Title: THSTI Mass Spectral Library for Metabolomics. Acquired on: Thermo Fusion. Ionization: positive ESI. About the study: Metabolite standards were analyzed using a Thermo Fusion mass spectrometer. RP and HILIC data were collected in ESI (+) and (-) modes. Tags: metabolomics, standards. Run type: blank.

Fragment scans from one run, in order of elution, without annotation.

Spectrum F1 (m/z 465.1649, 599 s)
164.024,24 | 193.018,22 | 237.289,25 | 370.179,26 | 383.234,26 | 465.165,999

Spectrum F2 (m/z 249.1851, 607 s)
59.041,27 | 84.960,50 | 98.976,97 | 104.119,30 | 116.987,32 | 137.060,518 | 192.912,30 | 193.122,999 | 210.261,26 | 233.155,62 | 249.185,274

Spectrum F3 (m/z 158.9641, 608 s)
84.960,999 | 86.993,23 | 102.970,106 | 105.004,63 | 117.041,115 | 135.051,57

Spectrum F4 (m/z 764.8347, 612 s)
53.953,50 | 90.977,255 | 158.965,76 | 220.934,390 | 288.922,999 | 309.052,57 | 314.710,42 | 322.772,44 | 362.073,49 | 384.032,57 | 608.972,59 | 674.684,53

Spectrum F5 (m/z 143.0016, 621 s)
58.902,49 | 84.960,999 | 86.993,126 | 100.025,73 | 105.004,208 | 116.973,65 | 127.168,73 | 129.960,59

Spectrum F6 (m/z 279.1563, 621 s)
80.949,126 | 84.960,199 | 102.971,23 | 149.023,999 | 150.028,47 | 154.036,22 | 158.928,202 | 175.909,22 | 176.938,143 | 186.923,59 | 201.048,122 | 203.904,27 | 204.935,85 | 214.920,21 | 219.057,597 | 220.062,24 | 232.929,46 | 233.073,21

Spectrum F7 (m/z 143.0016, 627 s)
71.980,45 | 74.901,46 | 77.967,56 | 84.960,999 | 86.993,196 | 98.912,43 | 100.025,81 | 100.136,43 | 102.971,71 | 105.004,163 | 109.025,46 | 113.964,82

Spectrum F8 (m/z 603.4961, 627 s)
68.048,214 | 90.974,270 | 90.977,999 | 104.956,245 | 158.966,324 | 217.259,251 | 603.498,376

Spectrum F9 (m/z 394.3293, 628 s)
54.019,699 | 76.003,611 | 96.921,672 | 169.904,802 | 232.931,703 | 394.328,999

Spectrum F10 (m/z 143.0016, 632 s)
59.985,51 | 84.960,999 | 86.993,183 | 100.025,66 | 102.971,64 | 105.004,187 | 113.964,52 | 133.009,46

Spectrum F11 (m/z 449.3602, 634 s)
53.054,33 | 88.988,38 | 90.977,123 | 158.965,37 | 217.747,37 | 271.706,37 | 309.204,409 | 316.809,37 | 337.701,36 | 407.440,44 | 449.359,999

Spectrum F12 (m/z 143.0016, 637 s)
64.021,48 | 84.960,999 | 86.993,149 | 102.971,55 | 104.003,52 | 105.004,223

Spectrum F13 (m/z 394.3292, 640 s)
83.980,819 | 87.869,907 | 90.978,856 | 134.097,999 | 289.923,870 | 323.262,826 | 334.779,880

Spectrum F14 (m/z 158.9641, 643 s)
84.960,999 | 86.993,37 | 102.971,116 | 105.004,42 | 117.040,147 | 135.051,27

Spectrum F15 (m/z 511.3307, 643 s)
90.977,93 | 185.012,316 | 203.023,999 | 217.038,74 | 220.935,21 | 221.033,314 | 325.168,223 | 343.179,852 | 344.184,26 | 357.195,59 | 361.189,83

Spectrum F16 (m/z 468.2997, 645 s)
376.289,523 | 377.295,50 | 394.299,999 | 395.301,88 | 408.318,49 | 422.295,156

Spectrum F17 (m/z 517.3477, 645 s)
77.938,41 | 79.959,46 | 84.006,45 | 90.977,219 | 158.965,55 | 176.923,52 | 237.903,46 | 309.204,143 | 321.907,48 | 449.360,999 | 450.365,91

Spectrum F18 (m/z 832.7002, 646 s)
90.977,73 | 220.936,97 | 288.922,321 | 360.324,999 | 361.330,90 | 384.378,21 | 406.329,577 | 407.335,79 | 449.361,66 | 535.751,21 | 536.328,23 | 545.677,22

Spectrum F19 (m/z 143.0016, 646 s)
51.895,48 | 69.048,49 | 84.960,999 | 86.990,61 | 86.993,103 | 100.025,101 | 101.879,49 | 102.971,61 | 105.004,258

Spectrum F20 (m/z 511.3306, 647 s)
90.977,49 | 185.012,309 | 203.023,999 | 217.038,64 | 221.033,283 | 325.169,213 | 343.179,838 | 344.183,64 | 357.195,67 | 361.190,56

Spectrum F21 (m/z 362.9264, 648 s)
52.050,35 | 77.996,34 | 90.977,999 | 158.965,68 | 188.036,31 | 202.854,33 | 250.046,33 | 258.027,32 | 284.148,40 | 298.359,35 | 323.912,35 | 338.058,39

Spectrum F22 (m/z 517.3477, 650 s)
75.033,29 | 90.977,109 | 117.941,38 | 254.855,31 | 309.206,172 | 347.771,30 | 382.007,29 | 449.360,999 | 450.366,121 | 475.023,32 | 492.203,31

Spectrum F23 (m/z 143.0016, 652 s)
55.977,62 | 77.986,61 | 84.960,999 | 86.993,89 | 87.994,63 | 100.025,100 | 105.000,59 | 105.004,319 | 111.133,61

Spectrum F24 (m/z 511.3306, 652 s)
90.977,35 | 185.012,334 | 203.023,999 | 217.039,61 | 221.033,309 | 325.169,232 | 343.179,816 | 344.182,48 | 357.195,51 | 361.190,99

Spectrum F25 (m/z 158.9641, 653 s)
84.960,999 | 99.030,25 | 102.971,111 | 105.004,20 | 117.040,116 | 135.051,42

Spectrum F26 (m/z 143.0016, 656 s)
68.101,46 | 82.015,52 | 84.960,999 | 86.993,198 | 90.949,51 | 100.025,67 | 102.971,72 | 105.004,124 | 113.964,77

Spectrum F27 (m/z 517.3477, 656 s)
90.977,235 | 133.162,59 | 158.965,109 | 162.863,70 | 189.141,58 | 195.922,63 | 235.140,65 | 259.839,70 | 335.905,72 | 384.038,86 | 384.077,70 | 449.360,999 | 450.367,76

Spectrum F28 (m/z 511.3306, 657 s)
90.977,103 | 138.073,21 | 185.012,359 | 203.023,999 | 217.040,45 | 220.936,35 | 221.033,293 | 325.169,256 | 343.179,959 | 344.186,95 | 357.197,46 | 361.190,77 | 390.232,26

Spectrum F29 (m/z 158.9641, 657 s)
84.960,999 | 86.993,45 | 99.030,23 | 102.970,103 | 105.004,48 | 117.041,142 | 135.051,48

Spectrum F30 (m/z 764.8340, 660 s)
61.941,37 | 75.051,38 | 90.977,235 | 158.965,88 | 220.935,359 | 288.922,999 | 332.866,42 | 454.301,41 | 622.039,45

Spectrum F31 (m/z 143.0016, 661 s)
77.973,55 | 84.960,999 | 86.993,215 | 90.948,55 | 92.915,47 | 100.025,86 | 102.971,82 | 105.004,220 | 113.155,49 | 116.973,63

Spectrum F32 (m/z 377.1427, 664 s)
70.888,301 | 74.032,326 | 112.008,355 | 126.861,356 | 199.874,377 | 204.934,376 | 214.919,615 | 232.929,999 | 283.767,298 | 292.771,330

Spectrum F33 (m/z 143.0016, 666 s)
84.960,999 | 86.993,244 | 100.025,69 | 100.041,40 | 102.971,62 | 105.004,154 | 113.964,58

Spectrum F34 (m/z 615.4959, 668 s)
62.927,355 | 64.089,451 | 74.986,373 | 90.977,999 | 96.892,367 | 130.041,358 | 336.861,436 | 615.500,875

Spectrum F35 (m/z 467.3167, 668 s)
50.072,437 | 68.030,472 | 90.906,461 | 90.977,999 | 133.131,479 | 139.184,438 | 175.972,437 | 177.146,435 | 182.852,545 | 450.295,465

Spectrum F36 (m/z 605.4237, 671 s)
61.055,29 | 78.931,32 | 90.977,40 | 92.903,33 | 258.095,35 | 267.827,40 | 488.556,36 | 605.423,999

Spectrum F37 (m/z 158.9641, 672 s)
84.960,999 | 102.970,106 | 105.004,40 | 117.040,123

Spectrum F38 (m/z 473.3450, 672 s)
58.070,25 | 78.007,27 | 80.948,37 | 83.987,31 | 90.977,35 | 175.025,28 | 219.870,27 | 259.100,26 | 315.023,30 | 473.346,999

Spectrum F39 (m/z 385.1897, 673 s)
54.005,49 | 69.954,48 | 74.089,40 | 99.119,44 | 185.013,106 | 199.029,214 | 203.024,66 | 217.038,999 | 231.055,52 | 235.051,237 | 264.726,45

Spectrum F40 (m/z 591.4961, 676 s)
90.977,999 | 165.046,302 | 216.051,302 | 220.936,470 | 292.689,328 | 339.058,291 | 534.736,276 | 591.502,537

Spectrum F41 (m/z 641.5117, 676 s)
90.977,999 | 117.116,201 | 220.936,845 | 229.159,250 | 286.171,172 | 334.118,192 | 384.107,265 | 384.830,202 | 641.515,257

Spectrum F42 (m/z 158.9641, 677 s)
84.960,999 | 86.993,47 | 99.030,25 | 102.971,105 | 105.004,51 | 117.040,142 | 120.981,22 | 135.051,50

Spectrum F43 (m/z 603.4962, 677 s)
53.033,395 | 78.932,407 | 90.977,999 | 149.144,391 | 323.931,449 | 347.079,440 | 384.059,520 | 397.924,409 | 412.976,462 | 570.201,466 | 603.500,815

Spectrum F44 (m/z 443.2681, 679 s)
149.011,42 | 323.226,399 | 324.229,29 | 341.236,999 | 342.240,89 | 355.252,287 | 356.255,25 | 359.247,104 | 364.252,34 | 373.262,37

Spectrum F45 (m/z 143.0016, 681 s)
84.960,999 | 86.993,100 | 100.025,84 | 102.971,69 | 105.004,102 | 124.027,40

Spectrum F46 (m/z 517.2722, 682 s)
50.993,52 | 90.977,999 | 146.913,63 | 148.100,57 | 158.965,195 | 196.843,52 | 207.109,63 | 251.928,59 | 301.037,56 | 381.299,126 | 449.365,124

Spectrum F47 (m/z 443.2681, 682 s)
131.002,22 | 149.012,49 | 323.226,394 | 324.229,31 | 341.236,999 | 342.240,73 | 355.252,289 | 356.256,27 | 359.247,101 | 364.252,36 | 373.262,32

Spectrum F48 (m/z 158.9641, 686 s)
84.960,999 | 102.970,106 | 105.004,43 | 117.041,144 | 135.051,33

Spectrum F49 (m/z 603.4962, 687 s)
90.124,259 | 90.977,898 | 154.954,263 | 164.813,228 | 212.261,241 | 220.936,369 | 229.907,260 | 315.675,267 | 339.364,308 | 596.596,342 | 603.500,999

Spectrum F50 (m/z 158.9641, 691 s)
84.960,999 | 86.993,44 | 99.030,24 | 102.970,109 | 105.004,23 | 117.040,148 | 135.051,49

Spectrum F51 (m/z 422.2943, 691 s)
84.960,81 | 374.273,56 | 376.289,507 | 377.292,46 | 392.283,76 | 394.271,24 | 394.299,999 | 395.303,106 | 408.315,38

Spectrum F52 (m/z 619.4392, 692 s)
71.018,13 | 76.975,11 | 86.063,14 | 90.977,56 | 94.040,11 | 143.856,13 | 190.034,13 | 220.935,53 | 241.006,12 | 288.922,18 | 299.207,11 | 333.036,12 | 523.042,13 | 619.439,999

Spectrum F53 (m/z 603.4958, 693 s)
90.977,999 | 176.979,475 | 200.850,520 | 205.177,539 | 253.318,534 | 291.073,499 | 344.790,556 | 360.387,598 | 603.503,786

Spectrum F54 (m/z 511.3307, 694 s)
90.977,306 | 135.064,50 | 182.925,59 | 185.013,287 | 203.023,999 | 217.040,62 | 220.935,75 | 221.035,335 | 228.993,57 | 325.172,227 | 343.179,839 | 361.194,71 | 412.830,60

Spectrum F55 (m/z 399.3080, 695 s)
50.056,21 | 80.948,43 | 90.861,19 | 149.195,18 | 169.915,19 | 191.202,19 | 196.197,21 | 218.162,21 | 222.193,19 | 277.731,18 | 321.210,146 | 339.224,87 | 399.308,999

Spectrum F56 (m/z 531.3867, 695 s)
54.204,18 | 58.105,18 | 59.043,19 | 60.425,15 | 61.587,19 | 63.483,16 | 64.782,18 | 82.208,19 | 106.819,16 | 153.772,19 | 173.524,329 | 377.968,20 | 393.597,17 | 531.387,999

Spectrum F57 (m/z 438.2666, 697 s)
90.977,66 | 93.944,46 | 124.076,51 | 145.966,55 | 160.006,53 | 172.006,78 | 182.027,55 | 186.023,257 | 191.795,48 | 196.043,91 | 249.260,57 | 338.668,59 | 378.321,999 | 396.332,751 | 406.318,448 | 408.256,414 | 409.282,80 | 410.271,543

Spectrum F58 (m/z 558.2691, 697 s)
52.007,50 | 90.977,999 | 120.113,42 | 139.817,40 | 139.858,48 | 140.867,41 | 141.070,49 | 148.026,58 | 163.821,52 | 183.847,47 | 183.892,44 | 220.936,182 | 311.741,48 | 394.302,64 | 437.200,47 | 521.750,47 | 528.776,50

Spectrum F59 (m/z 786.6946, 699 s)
60.953,44 | 155.006,40 | 186.979,41 | 236.860,37 | 396.959,38 | 449.360,999 | 450.366,134 | 489.546,37 | 579.282,42 | 649.501,42 | 726.714,48 | 744.945,46

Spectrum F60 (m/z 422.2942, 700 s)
84.959,68 | 374.273,41 | 376.289,525 | 377.292,52 | 392.283,62 | 394.299,999 | 395.302,108 | 408.316,23

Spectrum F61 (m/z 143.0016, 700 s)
73.018,40 | 84.960,999 | 86.993,73 | 100.025,100 | 103.960,44 | 105.004,205

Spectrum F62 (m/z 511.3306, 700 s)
90.977,186 | 185.013,87 | 186.815,48 | 203.023,999 | 221.033,365 | 325.172,218 | 343.179,854

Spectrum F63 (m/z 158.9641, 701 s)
84.960,999 | 99.030,28 | 102.971,130 | 105.004,22 | 117.040,123 | 135.051,55

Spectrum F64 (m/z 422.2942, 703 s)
84.960,34 | 90.977,38 | 156.955,23 | 374.275,31 | 376.289,571 | 377.295,40 | 392.286,76 | 394.299,999 | 395.306,80

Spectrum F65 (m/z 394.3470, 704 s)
90.977,19 | 153.061,23 | 194.048,19 | 206.885,20 | 220.980,22 | 322.255,32 | 394.347,999

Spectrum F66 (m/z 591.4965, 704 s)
59.075,543 | 86.089,498 | 90.977,999 | 95.098,584 | 281.757,545 | 287.145,542 | 384.090,561 | 588.290,633

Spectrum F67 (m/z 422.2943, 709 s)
50.044,46 | 69.949,40 | 80.948,57 | 84.960,56 | 90.977,78 | 108.955,43 | 157.855,44 | 166.853,43 | 266.284,43 | 282.302,46 | 291.126,48 | 315.293,43 | 322.219,50 | 339.024,42 | 359.794,44 | 376.289,434 | 394.299,999 | 395.308,44

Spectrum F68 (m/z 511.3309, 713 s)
67.020,262 | 80.948,250 | 95.131,249 | 101.106,232 | 151.907,283 | 203.024,999 | 221.034,273 | 231.156,281 | 245.875,253 | 322.887,264 | 343.181,567 | 368.669,241 | 421.750,270 | 422.753,303 | 458.460,274

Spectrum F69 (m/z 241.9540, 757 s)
72.035,63 | 134.100,53 | 169.933,999 | 178.056,61

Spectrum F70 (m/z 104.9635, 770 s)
55.992,72 | 90.948,345 | 91.058,999 | 93.037,92 | 95.016,123 | 96.996,136

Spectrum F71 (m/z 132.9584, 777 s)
51.006,27 | 80.902,29 | 86.993,823 | 90.948,184 | 104.964,37 | 105.003,999 | 105.070,45 | 123.014,106

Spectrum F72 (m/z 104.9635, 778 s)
81.001,98 | 90.948,399 | 91.058,999 | 95.017,99 | 95.050,85 | 96.996,114

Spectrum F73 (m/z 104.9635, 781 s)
58.009,47 | 79.022,60 | 81.001,220 | 90.078,56 | 90.948,485 | 91.058,999 | 95.017,260 | 95.050,76 | 96.996,217

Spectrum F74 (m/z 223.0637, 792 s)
91.956,999 | 131.988,854 | 136.954,296 | 209.014,316
